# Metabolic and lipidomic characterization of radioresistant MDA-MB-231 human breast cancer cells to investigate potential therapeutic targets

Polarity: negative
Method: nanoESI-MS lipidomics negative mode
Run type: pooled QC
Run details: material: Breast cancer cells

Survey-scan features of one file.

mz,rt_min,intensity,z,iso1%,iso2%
510.5,0.91,3.3e3,-,-,-
1058.4,0.91,3.1e3,-,-,-
745.7,0.91,2.9e3,-,-,-
595.2,0.92,7.1e3,-,-,-
818.4,0.92,5.4e3,-,-,-
613.0,0.92,5.3e3,-,-,-
590.3,0.92,4.3e3,-,-,-
834.7,0.92,3.2e3,-,-,-
1036.9,0.92,3.1e3,-,-,-
773.7,0.92,2.8e3,-,-,-
757.3,0.92,2.8e3,-,-,-
790.4,0.92,5.5e3,-,-,-
750.6,0.92,4.3e3,-,-,-
861.6,0.92,4.0e3,1,56,-
550.5,0.92,3.6e3,-,-,-
844.5,0.92,3.4e3,-,-,-
630.8,0.92,3.4e3,-,-,-
818.0,0.92,3.3e3,-,-,-
842.2,0.92,3.1e3,-,-,-
1062.3,0.92,3.0e3,-,-,-
602.0,0.92,2.8e3,-,-,-
808.7,0.92,5.9e3,-,-,-
606.7,0.92,5.3e3,-,-,-
632.3,0.92,3.6e3,-,-,-
1061.0,0.92,3.3e3,-,-,-
1069.5,0.92,2.9e3,-,-,-
792.4,0.92,2.8e3,-,-,-
764.5,0.92,2.7e3,-,-,-
748.6,0.92,6.6e3,-,-,-
632.5,0.92,4.6e3,-,-,-
576.1,0.92,4.3e3,-,-,-
600.1,0.92,4.0e3,-,-,-
579.0,0.92,3.7e3,-,-,-
626.1,0.92,3.0e3,-,-,-
773.5,0.93,3.0e3,-,-,-
833.8,0.93,3.3e3,-,-,-
1037.6,0.93,3.2e3,-,-,-
608.7,0.93,7.2e3,-,-,-
785.2,0.93,6.9e3,-,-,-
580.6,0.93,4.0e3,-,-,-
552.2,0.93,3.8e3,-,-,-
578.1,0.93,6.4e3,-,-,-
862.6,0.93,3.5e3,-,-,-
1042.7,0.93,2.8e3,-,-,-
759.6,0.93,7.0e3,-,-,-
611.9,0.93,6.4e3,-,-,-
592.2,0.93,5.6e3,-,-,-
556.8,0.93,4.8e3,-,-,-
590.0,0.93,4.7e3,-,-,-
618.1,0.93,3.9e3,-,-,-
719.6,0.93,3.7e3,-,-,-
746.6,0.93,2.9e3,-,-,-
834.4,0.94,4.8e3,-,-,-
550.0,0.94,4.4e3,-,-,-
805.7,0.94,3.9e3,-,-,-
617.9,0.94,3.7e3,-,-,-
791.6,0.94,3.6e3,-,-,-
766.6,0.94,3.0e3,-,-,-
634.4,0.94,2.9e3,-,-,-
533.3,0.94,3.3e3,-,-,-
581.1,0.94,4.2e3,-,-,-
613.7,0.94,4.0e3,-,-,-
721.6,0.94,3.6e3,1,69,-
556.5,0.94,2.9e3,-,-,-
1043.7,0.94,2.8e3,-,-,-
580.3,0.94,4.3e3,-,-,-
540.1,0.94,4.3e3,-,-,-
640.1,0.94,3.7e3,-,-,-
1038.4,0.94,3.2e3,-,-,-
633.9,0.94,3.0e3,-,-,-
1091.5,0.94,2.8e3,-,-,-
549.2,0.94,3.4e3,-,-,-
804.5,0.94,2.8e3,-,-,-
1036.6,0.94,2.7e3,1,101,-
608.8,0.95,6.8e3,-,-,-
863.6,0.95,6.6e3,-,-,-
747.6,0.95,6.4e3,-,-,-
550.1,0.95,5.3e3,-,-,-
552.1,0.95,3.7e3,-,-,-
862.5,0.95,3.6e3,-,-,-
540.4,0.95,3.0e3,-,-,-
553.1,0.95,2.9e3,-,-,-
776.6,0.95,4.2e3,-,-,-
774.5,0.95,3.7e3,-,-,-
762.5,0.95,3.5e3,-,-,-
550.6,0.95,3.4e3,-,-,-
1041.1,0.95,2.8e3,-,-,-
578.1,0.95,6.6e3,-,-,-
886.6,0.95,6.2e3,-,-,-
568.1,0.95,6.1e3,1,49,-
559.8,0.95,4.5e3,-,-,-
638.0,0.95,3.0e3,-,-,-
591.3,0.95,4.0e3,-,-,-
579.9,0.95,3.8e3,-,-,-
775.5,0.95,3.5e3,-,-,-
844.5,0.95,3.4e3,-,-,-
773.6,0.95,3.1e3,-,-,-
745.5,0.95,3.0e3,-,-,-
641.0,0.95,3.0e3,-,-,-
749.6,0.95,2.9e3,-,-,-
512.0,0.95,2.9e3,-,-,-
609.4,0.96,4.5e3,-,-,-
1039.7,0.96,3.2e3,-,-,-
634.9,0.96,2.9e3,-,-,-
606.8,0.96,5.9e3,-,-,-
762.0,0.96,3.8e3,-,-,-
556.5,0.96,3.5e3,-,-,-
1012.6,0.96,3.4e3,-,-,-
816.4,0.96,3.1e3,-,-,-
599.6,0.96,3.0e3,-,-,-
611.5,0.96,6.2e3,-,-,-
511.1,0.96,5.4e3,-,-,-
588.9,0.96,4.0e3,-,-,-
581.6,0.96,3.3e3,-,-,-
837.5,0.96,2.8e3,1,77,-
566.6,0.96,6.2e3,-,-,-
888.7,0.96,4.5e3,-,-,-
606.5,0.96,3.6e3,-,-,-
873.6,0.96,2.8e3,-,-,-
761.0,0.96,4.4e3,-,-,-
759.1,0.96,4.1e3,-,-,-
1014.6,0.96,3.7e3,-,-,-
597.5,0.96,3.3e3,-,-,-
636.0,0.96,2.7e3,-,-,-
559.4,0.97,6.8e3,-,-,-
616.3,0.97,6.5e3,-,-,-
592.4,0.97,4.4e3,-,-,-
791.4,0.97,2.7e3,-,-,-
640.1,0.97,3.9e3,-,-,-
750.6,0.97,3.4e3,-,-,-
586.3,0.97,7.0e3,-,-,-
887.6,0.97,6.5e3,-,-,-
784.4,0.97,4.0e3,-,-,-
591.7,0.97,3.9e3,-,-,-
626.2,0.97,3.3e3,-,-,-
883.6,0.97,3.2e3,-,-,-
1087.1,0.97,3.0e3,-,-,-
626.5,0.97,2.9e3,-,-,-
596.4,0.97,6.1e3,-,-,-
1068.2,0.97,4.1e3,-,-,-
579.8,0.97,3.0e3,-,-,-
747.5,0.97,6.9e3,-,-,-
810.6,0.97,4.2e3,-,-,-
809.4,0.97,3.9e3,-,-,-
1062.4,0.97,3.2e3,-,-,-
812.4,0.97,3.1e3,1,62,-
615.8,0.98,6.8e3,-,-,-
718.6,0.98,5.2e3,-,-,-
819.3,0.98,4.8e3,1,68,-
631.9,0.98,4.0e3,-,-,-
806.6,0.98,3.4e3,-,-,-
1070.7,0.98,2.9e3,-,-,-
607.0,0.98,6.1e3,-,-,-
637.0,0.98,2.9e3,-,-,-
600.9,0.98,2.8e3,-,-,-
761.3,0.98,7.0e3,-,-,-
610.1,0.98,7.0e3,-,-,-
789.4,0.98,6.4e3,1,75,-
835.8,0.98,4.4e3,-,-,-
722.6,0.98,3.9e3,1,41,-
623.9,0.98,3.1e3,-,-,-
508.3,0.98,2.9e3,-,-,-
578.1,0.98,5.7e3,-,-,-
757.8,0.98,5.1e3,-,-,-
836.5,0.98,4.4e3,-,-,-
831.7,0.98,3.7e3,-,-,-
642.2,0.98,3.6e3,-,-,-
646.9,0.98,3.2e3,-,-,-
560.5,0.98,4.6e3,-,-,-
862.6,0.98,3.6e3,-,-,-
580.9,0.99,2.8e3,-,-,-
590.1,0.99,4.8e3,-,-,-
746.5,0.99,3.0e3,-,-,-
1014.5,0.99,2.8e3,-,-,-
509.0,0.99,6.0e3,-,-,-
809.0,0.99,5.4e3,-,-,-
593.0,0.99,4.1e3,-,-,-
654.6,0.99,3.2e3,-,-,-
744.7,0.99,2.8e3,-,-,-
835.5,0.99,5.5e3,-,-,-
1040.4,0.99,4.6e3,-,-,-
597.2,0.99,3.9e3,-,-,-
861.7,0.99,3.6e3,-,-,-
512.2,0.99,3.0e3,-,-,-
1038.3,0.99,3.0e3,-,-,-
1086.3,0.99,2.9e3,-,-,-
582.2,1.00,5.2e3,-,-,-
582.6,1.00,5.2e3,-,-,-
537.8,1.00,4.4e3,-,-,-
864.6,1.00,3.8e3,-,-,-
632.8,1.00,3.6e3,-,-,-
556.4,1.00,3.1e3,-,-,-
569.1,1.00,3.3e3,-,-,-
1086.0,1.00,3.1e3,-,-,-
749.6,1.00,2.7e3,-,-,-
616.0,1.00,7.2e3,-,-,-
595.1,1.00,6.7e3,-,-,-
539.1,1.00,6.5e3,1,53,-
791.5,1.00,3.3e3,-,-,-
642.0,1.00,3.0e3,-,-,-
